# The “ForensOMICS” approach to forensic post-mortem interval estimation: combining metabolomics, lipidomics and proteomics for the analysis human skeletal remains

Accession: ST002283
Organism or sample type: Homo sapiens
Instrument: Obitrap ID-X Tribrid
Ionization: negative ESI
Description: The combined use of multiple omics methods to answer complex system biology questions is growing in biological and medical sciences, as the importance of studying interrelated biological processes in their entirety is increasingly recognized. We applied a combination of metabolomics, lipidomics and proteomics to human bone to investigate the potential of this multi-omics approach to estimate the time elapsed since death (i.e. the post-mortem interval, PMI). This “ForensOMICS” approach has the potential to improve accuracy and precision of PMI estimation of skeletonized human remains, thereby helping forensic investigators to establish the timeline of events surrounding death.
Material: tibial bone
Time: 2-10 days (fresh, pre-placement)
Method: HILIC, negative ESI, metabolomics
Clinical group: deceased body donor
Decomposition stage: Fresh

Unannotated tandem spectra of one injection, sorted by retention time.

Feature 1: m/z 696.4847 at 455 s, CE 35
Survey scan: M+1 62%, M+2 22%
mz	100.9329	115.9199	158.9744	187.8737	315.9821	348.9898	432.2420	593.8555
int	95	33	100	8	7	7	8	8

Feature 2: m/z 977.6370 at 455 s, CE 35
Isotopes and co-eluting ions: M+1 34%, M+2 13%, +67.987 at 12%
mz	103.0667	112.0487	137.0739	148.1360	170.9222	198.0007	224.0305	241.2158	244.2628	302.8499	309.2781	397.1325	472.9105	475.7110	558.5956	621.3504	650.4023	689.4078	721.8643	784.9523	907.5452	916.6167
int	7	8	11	10	10	11	10	39	11	11	100	23	11	13	14	16	13	26	14	13	11	13

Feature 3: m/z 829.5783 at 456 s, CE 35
mz	105.8822	107.0845	125.0963	168.0422	168.9063	172.9092	222.2043	280.0500	309.3415	583.5187	720.6082	761.5931	769.6100
int	8	8	14	31	13	14	17	22	16	21	18	21	100

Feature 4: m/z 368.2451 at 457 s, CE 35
mz	77.9426	99.8589	156.9975	204.1847	224.0757	254.9361	296.0966	324.0916
int	23	23	20	21	80	24	50	100

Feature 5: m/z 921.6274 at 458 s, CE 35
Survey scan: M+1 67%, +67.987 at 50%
mz	98.9949	111.9521	112.9849	148.9583	183.8546	232.9228	235.0633	305.8444	329.3244	692.0930	743.6074	793.6207	879.9750
int	18	26	100	26	29	33	32	39	34	37	53	92	42

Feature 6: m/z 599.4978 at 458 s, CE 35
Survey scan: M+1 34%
mz	104.9254	153.0217	166.1006	440.7495	463.2708	553.3221
int	17	23	17	23	100	54

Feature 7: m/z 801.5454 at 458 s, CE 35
mz	168.0420	251.7193	253.2151	281.2461	354.0524	527.4909	741.5883	755.5363	801.5405
int	17	2	2	3	2	2	100	3	2

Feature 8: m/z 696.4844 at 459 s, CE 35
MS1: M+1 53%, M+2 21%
mz	100.9329	115.9199	158.9744	189.8355	232.1157	630.4209
int	97	54	100	8	8	8

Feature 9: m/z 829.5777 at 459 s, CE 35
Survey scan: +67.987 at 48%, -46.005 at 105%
mz	103.8977	106.1223	114.8901	125.0965	141.1672	151.1989	164.0301	166.8199	350.7934	374.2605	385.4382	396.9221	412.1572	436.0268	637.2410	761.5880	764.6572	769.6102	829.5781
int	10	11	15	24	14	15	15	18	22	21	18	18	18	21	18	25	20	85	100

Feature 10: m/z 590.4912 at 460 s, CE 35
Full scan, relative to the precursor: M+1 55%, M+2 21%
mz	135.0224	147.9860	309.2295	343.9247	554.5145
int	64	80	71	65	100

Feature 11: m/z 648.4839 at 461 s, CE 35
mz	109.9414	110.9750	138.8796	158.1237	187.0236	222.1545	224.1384	373.7427	480.2944	506.3017	612.3915	634.8229
int	8	100	9	8	8	11	9	9	20	10	19	9

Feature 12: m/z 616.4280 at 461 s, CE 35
mz	78.9182	83.0870	140.9496	142.1016	188.8635	238.7787	281.1128	375.2370	462.2847	480.2948	552.3311	554.3113	570.3445
int	29	3	3	3	3	3	2	12	11	100	4	7	75

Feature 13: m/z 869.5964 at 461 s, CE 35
mz	112.9849	190.8535	194.0208	366.0114	862.1942
int	57	64	65	77	100

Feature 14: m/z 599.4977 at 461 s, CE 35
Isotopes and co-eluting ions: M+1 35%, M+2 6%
mz	75.4166	81.1367	85.2696	116.2475	143.2158	161.4333	163.2498	173.4013	173.4110	224.5425	256.6241	427.7863	463.2711	553.3235
int	15	18	15	16	20	17	18	84	86	16	17	19	100	38

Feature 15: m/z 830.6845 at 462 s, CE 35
mz	90.9703	90.9800	94.8863	106.1133	108.9570	208.0134	220.1458	221.1533	236.1039	279.2312	281.2468	283.2629	293.1743	324.3633	354.6860	622.3325	770.5672
int	4	4	4	6	5	7	10	44	38	92	15	23	42	7	8	8	100

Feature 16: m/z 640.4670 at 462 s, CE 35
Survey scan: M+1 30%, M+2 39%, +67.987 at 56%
mz	102.9561	102.9594	128.9556	208.0218	220.8058	324.0252	348.1366	392.7238
int	100	17	14	15	15	18	15	16

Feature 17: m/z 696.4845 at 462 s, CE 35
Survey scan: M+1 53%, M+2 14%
mz	99.9251	100.9329	115.9199	158.9745
int	2	74	56	100

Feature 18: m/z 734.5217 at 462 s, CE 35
mz	113.9150	126.0032	145.9418	172.0920	197.0113	258.0650	285.7468	310.1295	325.7688	640.6262	702.1000	718.1210
int	47	58	61	74	84	76	77	84	97	88	84	100

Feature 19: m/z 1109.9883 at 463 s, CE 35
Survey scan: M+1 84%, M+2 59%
mz	106.1301	118.8378	172.8955	236.0596	400.2725	550.5252	572.4788	576.4263	767.9418	872.9308
int	3	3	3	4	4	4	100	4	4	4

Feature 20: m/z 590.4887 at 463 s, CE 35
mz	102.9664	122.1037	149.0052	225.1144	260.0682	295.3034	497.4082	548.2428
int	82	83	83	80	85	100	94	91

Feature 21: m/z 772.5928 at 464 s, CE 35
mz	100.9328	115.9199	138.8239	158.9747	193.8248	200.8595	218.9844	235.7518	257.0350	375.2369	462.2837	480.2948	489.3232	562.4058	564.5335	594.3803	637.8610	716.6323	726.4073	726.4771	726.5854
int	5	3	2	3	2	2	3	3	3	9	76	4	5	3	11	100	3	4	6	73	43

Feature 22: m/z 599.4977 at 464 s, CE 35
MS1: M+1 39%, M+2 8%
mz	96.9066	99.8716	123.9165	289.7178	311.1849	333.9601	463.2711	535.9293	594.9385
int	33	39	40	38	36	35	100	38	36

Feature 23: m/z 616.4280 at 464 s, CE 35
mz	78.9182	123.8436	246.2927	375.2378	462.2847	477.7791	480.2952	480.3278	529.5737	552.3365	554.3153	570.3453	603.1384
int	33	3	2	11	13	2	100	2	2	3	5	65	3

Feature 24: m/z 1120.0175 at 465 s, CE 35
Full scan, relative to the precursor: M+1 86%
mz	221.1525	281.2657	415.4284	442.5417	536.5021	537.5052	538.5091	729.8438	940.8788	1059.0221
int	13	21	14	19	53	100	42	16	16	15

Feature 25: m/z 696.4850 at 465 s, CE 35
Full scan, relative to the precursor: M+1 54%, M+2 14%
mz	100.9329	115.9199	158.9745
int	74	55	100

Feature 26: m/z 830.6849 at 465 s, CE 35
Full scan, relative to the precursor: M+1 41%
mz	106.0421	220.1453	221.1534	236.1039	245.0209	279.2314	293.1743	402.0936	555.2687	611.9528	770.5653
int	6	25	88	89	8	15	100	10	9	9	27

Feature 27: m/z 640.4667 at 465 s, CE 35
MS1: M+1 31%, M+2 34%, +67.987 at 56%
mz	85.0150	102.9562	111.9029	146.9715	174.9560	409.2519	452.0191	457.6602
int	10	100	10	11	12	12	11	11

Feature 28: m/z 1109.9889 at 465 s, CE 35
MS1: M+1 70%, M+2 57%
mz	106.0692	120.9885	125.0690	126.8321	134.1046	153.0177	153.8027	171.9742	172.1232	281.8468	475.1221	500.0672	514.1747	545.8441	572.4792	572.5293	608.3590	624.0401
int	4	3	4	4	3	4	3	3	4	5	5	4	4	5	100	9	5	6

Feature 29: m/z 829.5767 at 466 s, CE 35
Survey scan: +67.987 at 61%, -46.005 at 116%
mz	90.0106	96.9594	99.0012	99.0217	116.8983	125.0966	144.9503	158.0085	162.8656	163.0908	199.1252	204.0454	214.1366	249.2406	279.2320	304.9870	317.8573	481.0313	506.0298	567.0092	571.1192	655.5909	829.5762
int	20	48	23	19	25	24	29	31	28	33	29	32	33	34	40	36	35	37	48	39	37	38	100

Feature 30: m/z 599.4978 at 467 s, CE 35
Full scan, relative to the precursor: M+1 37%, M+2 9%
mz	127.1145	129.1225	159.0193	284.0378	368.6920	463.2714	553.3224
int	22	21	22	22	28	93	100

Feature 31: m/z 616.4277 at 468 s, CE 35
mz	78.9182	79.0112	79.9221	88.1059	88.9619	106.0986	235.8150	329.1801	375.2367	431.0721	462.2850	480.2950	552.3342	554.3129	570.3445	586.8990
int	21	2	2	3	2	3	2	3	14	3	12	100	3	6	62	3

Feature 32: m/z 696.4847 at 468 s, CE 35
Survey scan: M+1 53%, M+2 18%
mz	99.9251	100.9329	115.9199	158.9745
int	3	86	66	100

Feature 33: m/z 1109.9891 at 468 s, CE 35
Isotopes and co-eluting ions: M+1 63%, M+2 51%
mz	105.9713	105.9799	136.1256	154.9508	155.8636	572.4828	746.7418
int	40	48	52	59	69	100	80

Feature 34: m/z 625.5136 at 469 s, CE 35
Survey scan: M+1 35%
mz	145.9789	160.9171	166.7946	221.1532	236.1041	284.9888	293.1745	303.8401	315.0618	447.1570	579.2568
int	44	44	45	55	100	44	68	49	51	96	75

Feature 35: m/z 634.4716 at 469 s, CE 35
mz	85.9834	93.9798	96.8548	96.9594	345.2263	570.2086	615.7267
int	44	33	29	100	39	41	35

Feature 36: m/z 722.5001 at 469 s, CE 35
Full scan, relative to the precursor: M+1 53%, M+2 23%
mz	83.9463	100.9336	115.9208	121.0003	151.9977	158.9756	270.1472	464.2361	664.9847	676.5662
int	4	95	53	5	4	100	4	5	5	5

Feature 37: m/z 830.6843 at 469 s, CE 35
mz	112.9850	159.8473	211.0915	221.1524	221.1832	236.1046	280.2061	428.9750	770.6215
int	68	34	39	46	37	40	43	44	100

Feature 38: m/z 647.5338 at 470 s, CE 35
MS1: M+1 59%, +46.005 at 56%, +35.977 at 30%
mz	84.0087	84.0858	105.9768	124.8604	130.8819	220.0056	484.4726	503.0573	576.8041
int	73	77	91	83	81	92	91	93	100

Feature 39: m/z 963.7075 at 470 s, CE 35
mz	107.0864	119.8894	221.1120	276.2624	425.1994	533.2673	537.5199
int	55	58	90	88	88	100	92

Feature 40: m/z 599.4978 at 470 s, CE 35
mz	104.9169	124.9490	347.2927	463.2715	553.3234	599.4984
int	17	16	18	100	34	28
